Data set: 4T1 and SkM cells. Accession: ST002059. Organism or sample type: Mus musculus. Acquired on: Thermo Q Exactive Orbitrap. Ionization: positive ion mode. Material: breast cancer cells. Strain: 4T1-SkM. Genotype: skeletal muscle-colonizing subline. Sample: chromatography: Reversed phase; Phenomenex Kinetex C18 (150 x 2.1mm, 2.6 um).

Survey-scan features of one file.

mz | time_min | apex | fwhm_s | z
97.040 | 0.82 | 2.6e4 | 7 | -
151.979 | 0.82 | 2.4e4 | 7 | -
153.127 | 0.82 | 2.3e4 | 11 | -
139.048 | 0.82 | 2.3e4 | 8 | -
94.545 | 0.82 | 2.2e4 | 6 | -
156.077 | 0.83 | 3.5e5 | 2 | -
269.160 | 0.83 | 2.4e5 | 2 | -
174.953 | 0.83 | 1.5e5 | 10 | -
149.940 | 0.83 | 9.6e4 | 16 | -
370.052 | 0.83 | 8.8e4 | 2 | -
135.586 | 0.83 | 7.7e4 | 2 | -
201.123 | 0.83 | 5.8e4 | 2 | -
211.940 | 0.83 | 5.3e4 | 9 | -
329.837 | 0.83 | 5.0e4 | 2 | -
213.135 | 0.83 | 4.2e4 | 2 | -
221.149 | 0.83 | 3.1e4 | 3 | -
154.942 | 0.83 | 2.8e4 | 8 | -
132.531 | 0.83 | 2.6e4 | 4 | -
271.226 | 0.83 | 1.8e4 | 4 | -
560.079 | 0.83 | 1.7e5 | 6 | 1
110.522 | 0.83 | 1.3e5 | 4 | -
189.073 | 0.83 | 8.7e4 | 2 | -
174.995 | 0.83 | 6.5e4 | 9 | -
103.032 | 0.83 | 5.3e4 | 7 | -
140.021 | 0.83 | 4.2e4 | 8 | -
220.934 | 0.83 | 3.9e4 | 6 | -
196.017 | 0.83 | 3.2e4 | 7 | -
186.019 | 0.83 | 3.1e4 | 5 | -
209.154 | 0.83 | 2.9e4 | 11 | -
153.993 | 0.83 | 2.9e4 | 7 | -
180.044 | 0.83 | 2.6e4 | 6 | -
111.055 | 0.83 | 2.4e4 | 10 | -
197.992 | 0.83 | 2.3e4 | 5 | -
354.285 | 0.83 | 2.3e4 | 6 | -
103.037 | 0.83 | 2.2e4 | 5 | -
195.138 | 0.83 | 2.2e4 | 7 | -
149.060 | 0.83 | 2.0e4 | 2 | -
96.961 | 0.83 | 2.0e4 | 4 | -
109.515 | 0.83 | 1.7e4 | 4 | -
131.104 | 0.84 | 2.8e5 | 2 | -
274.187 | 0.84 | 9.3e4 | 1 | -
282.178 | 0.84 | 7.3e4 | 3 | -
119.001 | 0.84 | 7.0e4 | 13 | -
111.522 | 0.84 | 4.6e4 | 8 | -
124.544 | 0.84 | 4.2e4 | 8 | -
95.044 | 0.84 | 3.0e4 | 6 | -
129.102 | 0.84 | 2.6e4 | 5 | -
181.460 | 0.84 | 2.6e4 | 1 | -
208.118 | 0.85 | 3.8e5 | 2 | 1
332.561 | 0.85 | 2.8e5 | 2 | 2
664.116 | 0.85 | 1.2e5 | 2 | -
208.652 | 0.85 | 4.3e4 | 3 | -
215.624 | 0.85 | 1.7e5 | 1 | -
364.065 | 0.85 | 1.4e5 | 2 | -
160.133 | 0.85 | 6.3e4 | 2 | -
90.507 | 0.85 | 3.4e4 | 7 | -
140.068 | 0.85 | 3.2e4 | 7 | -
169.086 | 0.85 | 2.8e4 | 9 | -
112.967 | 0.85 | 2.5e4 | 6 | -
129.055 | 0.85 | 2.4e4 | 2 | -
197.153 | 0.85 | 2.4e4 | 5 | -
137.060 | 0.85 | 2.4e4 | 7 | -
156.102 | 0.86 | 6.2e4 | 2 | -
203.102 | 0.86 | 3.4e4 | 1 | -
154.967 | 0.86 | 2.7e4 | 6 | -
176.013 | 0.86 | 2.4e4 | 6 | -
216.120 | 0.87 | 2.7e5 | 3 | -
238.145 | 0.87 | 1.5e5 | 3 | -
187.000 | 0.87 | 1.3e5 | 13 | -
230.113 | 0.87 | 9.9e4 | 2 | -
173.092 | 0.87 | 8.1e4 | 1 | -
140.995 | 0.87 | 5.0e4 | 16 | -
318.129 | 0.87 | 4.6e4 | 2 | -
153.998 | 0.87 | 3.8e4 | 6 | -
109.042 | 0.87 | 3.6e4 | 6 | -
111.537 | 0.87 | 3.6e4 | 6 | -
83.022 | 0.87 | 3.2e4 | 7 | -
125.096 | 0.87 | 3.1e4 | 12 | -
170.985 | 0.87 | 2.8e4 | 4 | -
155.070 | 0.87 | 2.5e4 | 12 | -
184.961 | 0.87 | 1.8e4 | 3 | -
102.970 | 0.87 | 2.0e5 | 40 | -
120.981 | 0.87 | 1.5e5 | 15 | -
161.082 | 0.87 | 1.5e5 | 1 | -
233.113 | 0.87 | 1.2e5 | 1 | -
168.990 | 0.87 | 2.9e4 | 5 | -
152.947 | 0.87 | 2.8e4 | 6 | -
131.070 | 0.87 | 2.5e4 | 7 | -
159.969 | 0.88 | 3.4e5 | 49 | -
156.063 | 0.88 | 2.6e5 | 2 | -
106.086 | 0.88 | 2.0e5 | 2 | -
79.021 | 0.88 | 1.9e5 | 2 | -
178.107 | 0.88 | 1.1e5 | 1 | -
222.656 | 0.88 | 9.0e4 | 1 | -
109.101 | 0.88 | 6.0e4 | 64 | -
302.218 | 0.88 | 5.0e4 | 1 | -
88.525 | 0.88 | 3.2e4 | 23 | -
338.182 | 0.89 | 4.0e5 | 1 | -
385.128 | 0.89 | 3.8e5 | 1 | -
295.066 | 0.89 | 3.5e5 | 1 | -
170.065 | 0.89 | 3.5e5 | 1 | -
102.055 | 0.89 | 3.3e5 | 7 | -
148.096 | 0.89 | 3.2e5 | 1 | -
348.070 | 0.89 | 3.2e5 | 2 | -
145.107 | 0.89 | 3.1e5 | 1 | -
231.097 | 0.89 | 3.1e5 | 1 | -
296.124 | 0.89 | 3.0e5 | 1 | -
210.061 | 0.89 | 2.9e5 | 1 | -
326.056 | 0.89 | 2.9e5 | 1 | -
156.077 | 0.89 | 2.9e5 | 2 | -
187.108 | 0.89 | 2.6e5 | 1 | -
174.118 | 0.89 | 2.6e5 | 1 | -
285.689 | 0.89 | 2.6e5 | 1 | -
124.052 | 0.89 | 2.6e5 | 1 | -
290.134 | 0.89 | 2.3e5 | 1 | -
217.118 | 0.89 | 2.1e5 | 1 | -
303.145 | 0.89 | 2.0e5 | 1 | -
288.119 | 0.89 | 1.9e5 | 1 | -
332.145 | 0.89 | 1.8e5 | 1 | -
251.069 | 0.89 | 1.8e5 | 1 | -
271.152 | 0.89 | 1.8e5 | 1 | -
171.113 | 0.89 | 1.7e5 | 1 | -
121.040 | 0.89 | 1.6e5 | 1 | -
221.149 | 0.89 | 1.6e5 | 1 | -
158.118 | 0.89 | 1.6e5 | 2 | -
252.144 | 0.89 | 1.6e5 | 1 | -
248.032 | 0.89 | 1.6e5 | 1 | -
152.071 | 0.89 | 1.5e5 | 1 | -
346.038 | 0.89 | 1.5e5 | 1 | -
254.161 | 0.89 | 1.4e5 | 1 | -
201.627 | 0.89 | 1.1e5 | 1 | -
208.634 | 0.89 | 1.1e5 | 1 | -
203.150 | 0.89 | 1.1e5 | 2 | -
192.123 | 0.89 | 1.0e5 | 1 | -
80.049 | 0.89 | 9.5e4 | 2 | -
124.039 | 0.89 | 8.6e4 | 62 | -
119.036 | 0.89 | 8.5e4 | 3 | -
141.091 | 0.89 | 8.2e4 | 68 | -
173.117 | 0.89 | 8.2e4 | 10 | -
160.061 | 0.89 | 8.0e4 | 2 | -
143.082 | 0.89 | 7.8e4 | 2 | -
166.108 | 0.89 | 7.6e4 | 2 | -
222.097 | 0.89 | 7.4e4 | 2 | -
70.065 | 0.89 | 7.2e4 | 5 | -
187.132 | 0.89 | 7.0e4 | 2 | -
85.028 | 0.89 | 6.6e4 | 2 | -
87.080 | 0.89 | 5.8e4 | 57 | -
85.065 | 0.89 | 4.9e4 | 29 | -
101.096 | 0.89 | 4.7e4 | 30 | -
100.039 | 0.89 | 4.6e4 | 61 | -
114.971 | 0.89 | 4.1e4 | 11 | -
183.042 | 0.89 | 3.9e5 | 1 | -
372.871 | 0.89 | 3.8e5 | 1 | 3
267.058 | 0.89 | 3.8e5 | 1 | -
102.128 | 0.89 | 3.7e5 | 1 | -
283.128 | 0.89 | 2.9e5 | 1 | -
260.197 | 0.89 | 2.2e5 | 1 | -
188.121 | 0.89 | 2.2e5 | 1 | -
207.639 | 0.89 | 2.0e5 | 1 | -
126.537 | 0.89 | 1.8e5 | 2 | -
260.147 | 0.89 | 1.4e5 | 1 | -
329.029 | 0.89 | 1.3e5 | 1 | -
114.055 | 0.89 | 1.0e5 | 15 | -
166.053 | 0.89 | 9.9e4 | 1 | -
194.631 | 0.89 | 9.9e4 | 1 | -
135.003 | 0.89 | 7.9e4 | 4 | -
132.004 | 0.89 | 6.1e4 | 53 | -
176.030 | 0.89 | 5.8e4 | 2 | -
203.555 | 0.89 | 5.7e4 | 2 | -
97.028 | 0.89 | 4.9e4 | 4 | -
108.536 | 0.89 | 4.8e4 | 8 | -
79.519 | 0.89 | 4.4e4 | 17 | -
72.044 | 0.89 | 4.4e4 | 22 | -
100.529 | 0.89 | 4.0e4 | 10 | -
96.044 | 0.89 | 3.6e4 | 61 | -
185.154 | 0.89 | 3.4e4 | 8 | -
172.977 | 0.90 | 1.0e5 | 57 | -
241.115 | 0.90 | 8.0e4 | 3 | -
99.014 | 0.90 | 7.9e4 | 6 | -
81.014 | 0.90 | 2.6e4 | 4 | -
161.970 | 0.90 | 2.5e4 | 15 | -
119.049 | 0.91 | 3.3e5 | 1 | -
147.044 | 0.91 | 3.2e5 | 2 | -
121.065 | 0.91 | 8.7e4 | 3 | -
132.066 | 0.91 | 8.4e4 | 3 | -
383.208 | 0.91 | 6.3e4 | 1 | -
139.963 | 0.91 | 3.2e4 | 39 | -
322.187 | 0.91 | 3.2e5 | 1 | -
118.123 | 0.91 | 2.7e5 | 2 | -
180.136 | 0.91 | 1.1e5 | 2 | -
164.057 | 0.91 | 8.0e4 | 1 | -
266.033 | 0.91 | 7.6e4 | 1 | -
208.982 | 0.91 | 4.0e4 | 6 | -
128.019 | 0.91 | 3.8e4 | 45 | -
233.149 | 0.92 | 3.4e5 | 2 | -
221.095 | 0.92 | 1.9e5 | 1 | -
110.522 | 0.92 | 1.5e5 | 2 | -
148.977 | 0.92 | 1.0e5 | 54 | -
122.019 | 0.92 | 1.0e5 | 55 | -
239.648 | 0.92 | 6.6e4 | 1 | -
